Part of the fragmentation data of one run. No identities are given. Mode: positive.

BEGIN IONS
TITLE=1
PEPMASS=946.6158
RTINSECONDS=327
226.1172 100
211.1453 41
183.1496 28
198.1220 26
323.1684 25
410.2400 22
436.2538 22
115.0850 21
197.1287 20
268.1660 20
227.1171 19
169.0971 17
340.1570 17
337.1497 16
354.1748 16
776.4570 16
233.1269 15
245.1366 15
END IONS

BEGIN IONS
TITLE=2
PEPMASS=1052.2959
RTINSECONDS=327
226.1183 100
211.1435 60
183.1491 39
436.2562 32
198.1212 26
323.1719 25
197.1281 24
453.2428 23
226.1521 21
115.0879 21
136.0764 21
324.2272 21
340.1615 20
354.1772 19
511.2864 19
268.1623 18
207.1153 18
367.2329 18
END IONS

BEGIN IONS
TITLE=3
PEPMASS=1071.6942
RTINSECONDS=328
226.1170 100
183.1490 37
323.1711 32
211.1453 28
354.1743 25
227.1207 24
624.3621 23
327.1663 21
453.2546 20
697.3615 19
217.1341 19
197.1291 18
309.1557 18
110.0703 17
184.1505 16
245.1304 16
776.4563 15
356.1920 15
END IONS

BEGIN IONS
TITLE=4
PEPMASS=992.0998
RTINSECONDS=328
226.1194 100
183.1484 48
198.1215 34
323.1691 31
211.1425 26
436.2607 18
226.1531 18
340.1947 18
227.1148 17
101.0694 16
453.2500 15
911.4958 15
889.5216 15
552.3173 15
354.1795 14
473.2369 14
922.4784 13
511.2859 13
END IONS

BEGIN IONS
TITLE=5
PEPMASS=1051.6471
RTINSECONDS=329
226.1175 100
211.1441 46
436.2538 42
183.1484 36
410.2392 34
323.1690 31
282.1832 31
453.2388 24
624.3690 22
511.2871 21
367.2294 21
198.1242 18
473.2411 17
197.1299 16
233.1246 16
169.1322 16
683.3925 16
268.1665 16
END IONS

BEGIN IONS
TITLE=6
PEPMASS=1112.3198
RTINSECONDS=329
226.1191 100
211.1458 39
183.1512 28
363.1692 24
480.3105 22
323.1688 21
197.1295 21
268.1674 20
624.3671 20
911.4928 19
436.2469 18
327.1668 17
410.2371 16
354.1760 15
282.1841 14
578.2860 13
367.2394 13
340.1639 12
END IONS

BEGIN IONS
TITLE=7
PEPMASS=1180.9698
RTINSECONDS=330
226.1190 100
183.1501 49
436.2553 45
323.1730 44
211.1472 37
410.2407 32
169.1341 31
227.1180 28
212.1432 27
578.3107 27
511.2953 27
325.1886 20
912.5103 20
340.1921 20
197.1273 20
367.2309 20
911.4933 19
169.0989 19
END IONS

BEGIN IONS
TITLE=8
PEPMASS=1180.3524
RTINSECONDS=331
226.1193 100
183.1500 54
211.1466 40
436.2538 34
578.2989 34
268.1648 29
437.2189 29
1143.6476 27
410.2351 25
323.1668 25
207.1115 24
453.2512 23
788.4150 23
212.1398 22
363.1789 21
367.2339 21
511.2879 20
115.0857 18
END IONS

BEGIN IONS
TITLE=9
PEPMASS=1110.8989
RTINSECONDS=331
226.1204 100
268.1676 55
436.2566 50
183.1488 44
211.1450 43
367.2370 41
566.3220 27
354.1789 27
245.1292 25
323.1725 22
356.1918 21
911.4974 21
410.2341 20
110.0724 20
169.1347 20
282.1907 18
578.2924 18
862.4783 17
END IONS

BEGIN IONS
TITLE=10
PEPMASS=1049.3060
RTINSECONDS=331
226.1189 100
211.1425 45
268.1643 26
198.1291 24
453.2433 24
436.2578 23
323.1799 21
183.1476 19
410.2386 19
86.0974 19
340.1623 19
207.1109 18
511.2782 18
169.1344 17
282.1827 17
666.3574 16
136.0750 15
200.1449 14
END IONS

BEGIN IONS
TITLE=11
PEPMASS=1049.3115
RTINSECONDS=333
226.1195 100
183.1488 59
211.1453 45
354.1757 25
169.0956 24
566.3322 23
323.1722 20
245.1282 17
453.2422 17
198.1254 17
86.0991 16
697.3578 16
261.1208 15
410.2407 15
268.1660 15
340.1815 14
862.4681 14
911.4736 14
END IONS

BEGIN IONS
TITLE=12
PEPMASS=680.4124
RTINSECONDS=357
437.1912 100
438.1950 21
END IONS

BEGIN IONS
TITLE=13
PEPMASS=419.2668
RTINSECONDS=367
265.1323 100
247.1224 62
229.1088 14
211.1035 12
283.1442 9
266.1364 6
248.1309 6
419.2664 5
END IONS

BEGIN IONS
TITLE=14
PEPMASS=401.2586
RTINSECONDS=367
265.1323 100
247.1223 57
211.1007 18
229.1107 12
283.1401 7
341.1336 7
323.1351 6
189.0883 6
266.1349 5
193.1292 5
273.9539 4
205.0227 4
221.1010 4
137.0155 4
177.0094 4
352.1003 4
END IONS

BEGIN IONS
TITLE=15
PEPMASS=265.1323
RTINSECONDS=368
265.1317 100
247.1215 63
229.1091 20
211.1027 16
248.1265 13
249.1270 9
212.1024 4
207.0277 4
82.9848 4
235.1268 4
247.2661 3
207.1514 3
109.0304 3
110.9789 3
179.9228 3
END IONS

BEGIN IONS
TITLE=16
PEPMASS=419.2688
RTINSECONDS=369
265.1303 100
247.1204 62
229.1154 16
283.1418 13
167.0224 8
266.1335 7
211.0993 6
248.1230 5
181.0409 5
277.1631 5
339.0210 5
260.9897 5
140.0672 4
188.9217 4
170.9000 4
250.9007 4
351.1934 4
END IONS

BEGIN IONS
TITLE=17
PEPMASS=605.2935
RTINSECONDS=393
605.2947 100
268.1493 4
444.0256 4
398.0398 4
337.1188 4
257.2085 4
246.9737 4
396.9054 4
231.0569 4
472.8062 4
341.0356 3
398.8765 3
474.0797 3
590.7934 3
518.1102 3
561.1510 3
395.8225 3
469.0459 3
END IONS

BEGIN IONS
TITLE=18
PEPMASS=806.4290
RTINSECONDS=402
341.3083 100
560.3383 72
590.3420 29
542.3217 26
342.3059 23
561.3448 20
152.0689 16
220.0373 16
543.3209 13
294.0718 10
770.4040 10
562.3447 8
140.0740 8
482.3238 8
163.0568 7
788.4250 7
492.5284 7
188.0908 7
END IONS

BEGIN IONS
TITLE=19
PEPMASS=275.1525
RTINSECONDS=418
275.1532 100
257.1401 35
239.1323 24
258.1401 7
240.1325 5
259.1780 3
151.1343 3
110.9759 3
233.1031 2
147.0452 2
181.0563 2
190.9676 2
112.9778 2
187.0694 2
120.9823 2
121.0383 2
84.9575 2
151.0307 2
END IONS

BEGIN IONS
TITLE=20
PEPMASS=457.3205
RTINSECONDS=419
275.1538 100
293.1637 41
257.1424 19
239.1305 11
294.1672 10
277.1851 10
276.1541 9
311.1728 9
END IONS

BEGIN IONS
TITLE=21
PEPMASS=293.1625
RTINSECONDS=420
275.1540 100
276.1572 39
239.1329 35
257.1416 35
293.1649 34
258.1439 10
277.1543 10
176.0727 5
240.1272 5
129.0203 4
END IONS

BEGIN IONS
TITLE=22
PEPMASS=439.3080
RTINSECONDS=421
275.1531 100
293.1658 75
239.1349 33
257.1405 27
276.1590 14
337.2049 10
181.0286 9
266.2845 6
163.0549 6
190.9554 6
264.8790 6
323.1333 6
374.9730 6
155.0137 5
277.1420 5
358.2307 5
182.1535 5
239.9382 5
END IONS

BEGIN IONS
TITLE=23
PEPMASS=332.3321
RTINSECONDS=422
119.0850 100
212.2345 44
275.1541 30
149.0629 18
105.0376 15
257.1400 11
293.1656 10
120.0868 10
167.0292 9
117.0690 8
239.1294 7
96.9747 6
213.2381 6
104.0616 6
118.0719 5
246.1335 5
235.0657 5
208.9343 4
END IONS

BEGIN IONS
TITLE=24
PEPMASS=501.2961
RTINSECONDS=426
461.2640 100
341.3038 57
443.2519 13
477.2300 12
195.0026 12
495.2409 11
381.2969 9
459.2224 8
228.9763 8
342.3085 7
290.9370 7
308.9502 6
462.2666 5
176.9940 5
382.9806 5
346.9651 4
120.9680 4
478.2273 4
END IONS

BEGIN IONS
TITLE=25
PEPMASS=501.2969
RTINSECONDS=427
461.2630 100
341.3072 30
195.0018 19
342.3069 11
120.9646 10
443.2542 10
477.2213 9
462.2677 9
190.9626 7
228.9876 6
172.9520 6
495.2384 5
290.9336 5
381.2980 4
326.9550 4
END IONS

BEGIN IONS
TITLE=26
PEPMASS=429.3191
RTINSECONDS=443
429.3201 100
309.2784 30
355.2166 6
324.3239 5
196.9783 3
427.2250 3
313.8157 3
233.1228 3
170.9988 3
201.0446 3
375.1980 3
376.3152 3
225.1506 3
97.1041 3
295.0738 3
335.0419 3
107.0832 3
264.2658 3
END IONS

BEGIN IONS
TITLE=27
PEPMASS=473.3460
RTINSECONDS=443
473.3404 100
163.0159 7
112.9893 6
221.0313 6
159.0107 6
400.2957 6
332.0593 6
299.0105 5
300.8566 5
423.9416 5
121.0657 5
330.9404 5
360.0122 5
231.9613 5
313.2797 5
471.2401 5
80.9436 5
331.2031 5
END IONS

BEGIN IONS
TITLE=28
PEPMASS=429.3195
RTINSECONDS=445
429.3209 100
309.2799 45
427.2076 27
310.2862 12
216.9792 9
293.1595 9
127.0835 7
98.9861 7
81.0673 6
340.9337 6
347.2512 6
162.9217 6
424.7388 6
307.0222 6
326.9847 5
264.2695 5
329.2307 5
211.0652 5
END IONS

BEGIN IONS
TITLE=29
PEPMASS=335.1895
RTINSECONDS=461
335.1890 100
317.1805 76
318.1783 30
333.1511 14
191.0038 11
165.0092 11
140.9874 11
154.9620 10
215.0528 9
227.0533 8
183.0318 8
329.1103 8
157.0193 7
293.1424 7
107.9513 7
179.0220 7
161.0057 7
193.0011 6
END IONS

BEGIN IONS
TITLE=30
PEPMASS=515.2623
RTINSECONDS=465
303.1848 100
515.2624 97
285.1717 27
317.1811 13
321.1973 13
304.1881 11
267.1602 10
322.1978 9
305.2190 8
209.0122 8
305.1837 8
399.1947 7
335.1866 7
361.2080 7
286.1758 6
395.3294 6
180.9545 6
239.0244 6
END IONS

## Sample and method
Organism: Homo sapiens
Mass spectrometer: maXis
Clinical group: healthy
Extract: methanol-water (4:1)
Material: breast milk
Method: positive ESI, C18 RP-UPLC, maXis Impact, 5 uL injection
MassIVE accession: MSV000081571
